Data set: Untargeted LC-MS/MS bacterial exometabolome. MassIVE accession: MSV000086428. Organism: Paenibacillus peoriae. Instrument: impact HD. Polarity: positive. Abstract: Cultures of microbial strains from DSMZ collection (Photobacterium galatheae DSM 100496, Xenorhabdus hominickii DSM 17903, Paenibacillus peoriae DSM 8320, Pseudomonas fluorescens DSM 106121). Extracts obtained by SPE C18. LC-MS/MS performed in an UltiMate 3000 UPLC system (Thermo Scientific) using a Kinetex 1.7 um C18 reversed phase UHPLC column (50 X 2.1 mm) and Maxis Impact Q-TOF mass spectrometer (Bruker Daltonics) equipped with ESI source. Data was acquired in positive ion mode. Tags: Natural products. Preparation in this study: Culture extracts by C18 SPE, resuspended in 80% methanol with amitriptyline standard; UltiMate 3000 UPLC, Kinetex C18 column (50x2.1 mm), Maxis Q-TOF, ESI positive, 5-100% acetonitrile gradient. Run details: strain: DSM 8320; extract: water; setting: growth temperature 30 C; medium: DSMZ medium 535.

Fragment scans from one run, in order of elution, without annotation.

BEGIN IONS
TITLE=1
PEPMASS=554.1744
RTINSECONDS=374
72.997 4
91.012 5
167.025 10
181.055 3
184.859 6
207.006 3
223.040 100
224.042 19
225.021 61
226.022 10
227.020 5
228.962 9
266.874 3
266.980 3
281.040 5
284.991 53
285.991 13
286.989 8
297.069 7
299.046 83
300.044 20
301.043 7
301.196 4
303.005 7
355.058 98
356.059 33
357.054 21
358.068 3
359.019 11
360.023 4
371.085 17
372.087 4
373.067 4
550.630 15
551.633 45
552.635 12
END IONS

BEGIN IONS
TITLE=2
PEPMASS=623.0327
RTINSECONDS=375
228.958 8
289.928 5
291.921 4
329.946 5
351.949 8
353.943 7
393.961 11
395.954 4
413.969 10
415.971 6
455.982 7
475.987 15
477.985 33
540.002 72
541.002 10
558.008 24
559.020 6
623.030 100
END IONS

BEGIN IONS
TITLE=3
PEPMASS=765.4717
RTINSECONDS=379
120.924 3
135.079 4
184.860 4
194.976 35
198.947 37
199.951 3
203.000 3
216.960 15
228.962 3
237.195 5
265.236 5
284.799 3
295.098 2
299.188 5
301.193 4
311.246 4
313.254 3
487.241 5
489.261 2
508.273 2
509.224 7
519.249 4
520.265 3
549.486 3
575.501 59
576.508 16
577.514 25
578.516 3
589.509 3
597.483 4
685.430 7
708.465 3
761.498 2
762.505 14
763.511 7
765.471 100
END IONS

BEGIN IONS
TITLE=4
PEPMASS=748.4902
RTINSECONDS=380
109.063 2
120.926 9
123.076 2
135.077 2
163.976 22
167.949 9
185.962 5
194.974 7
299.177 3
301.193 2
313.197 2
315.220 3
413.211 3
414.204 2
427.214 3
429.232 3
441.230 2
478.227 5
480.233 2
492.241 3
551.494 2
561.477 2
563.499 3
564.492 2
575.502 16
576.501 6
577.516 6
589.515 12
590.523 5
604.533 3
611.501 18
612.499 4
705.436 4
709.476 12
746.477 4
748.490 100
END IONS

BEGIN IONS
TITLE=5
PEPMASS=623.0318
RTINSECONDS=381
184.864 6
289.921 6
291.923 4
329.942 5
331.941 6
333.931 4
351.947 6
353.942 5
393.960 12
413.971 10
415.966 9
455.982 11
475.985 13
477.985 35
540.003 77
541.000 9
558.012 30
559.013 5
623.032 100
END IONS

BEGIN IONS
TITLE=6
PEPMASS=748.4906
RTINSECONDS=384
120.926 5
163.977 25
167.949 8
185.964 8
194.975 9
237.197 2
265.235 2
315.210 2
413.199 4
414.204 2
427.213 2
429.234 3
478.226 3
480.236 3
492.247 2
549.480 2
550.488 2
551.486 2
561.485 3
563.501 6
575.502 22
576.507 8
577.513 8
578.523 2
589.519 13
590.520 5
604.549 2
611.504 18
612.507 4
705.451 3
706.453 2
709.479 10
710.481 2
745.501 4
746.472 7
748.490 100
END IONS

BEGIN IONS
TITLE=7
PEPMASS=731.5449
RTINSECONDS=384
95.041 4
135.080 4
163.977 7
194.976 3
251.216 8
265.235 4
294.265 4
325.260 4
339.278 4
563.505 3
565.506 5
587.496 5
589.518 100
590.523 40
591.530 17
592.531 5
685.472 3
728.518 6
END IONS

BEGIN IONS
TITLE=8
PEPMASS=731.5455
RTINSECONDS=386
95.040 5
135.080 4
251.214 4
265.233 4
294.263 5
325.259 4
565.506 5
587.490 4
589.518 100
590.521 40
591.528 12
728.511 3
END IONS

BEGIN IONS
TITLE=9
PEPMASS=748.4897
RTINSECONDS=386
120.927 12
124.897 2
163.976 29
167.950 10
176.963 2
181.990 2
185.962 6
194.977 10
195.981 3
196.980 2
265.229 2
311.244 2
325.264 2
339.274 2
413.198 4
427.210 5
478.225 5
479.232 3
494.260 2
550.493 3
551.495 3
561.489 2
563.498 4
575.503 19
576.509 6
577.520 4
589.516 21
590.523 8
611.501 20
612.503 7
705.447 3
709.479 17
710.480 4
745.493 4
746.477 6
748.490 100
END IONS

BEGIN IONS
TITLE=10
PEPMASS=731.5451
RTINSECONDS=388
135.079 3
163.977 7
251.215 6
265.233 7
294.263 5
339.274 3
565.508 4
589.518 100
590.520 41
591.528 17
728.512 6
END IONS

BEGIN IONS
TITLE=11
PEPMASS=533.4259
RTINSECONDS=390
86.050 2
123.076 2
184.862 5
200.837 2
228.959 2
282.260 3
284.795 2
295.138 1
363.162 2
371.159 2
409.372 2
431.355 10
432.352 5
433.368 2
458.395 1
474.396 1
530.416 2
531.254 2
531.364 1
531.446 2
531.481 3
533.426 100
END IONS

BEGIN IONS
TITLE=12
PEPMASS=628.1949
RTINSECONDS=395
72.996 7
167.024 11
223.040 62
224.041 13
225.018 22
226.019 6
266.982 4
281.031 5
284.992 37
285.992 10
286.990 5
297.067 7
299.046 64
300.044 16
301.044 11
303.006 8
355.057 100
356.058 32
357.056 21
358.056 4
359.017 27
360.017 9
361.013 7
371.088 25
372.094 9
373.072 10
374.071 3
429.081 8
430.082 4
END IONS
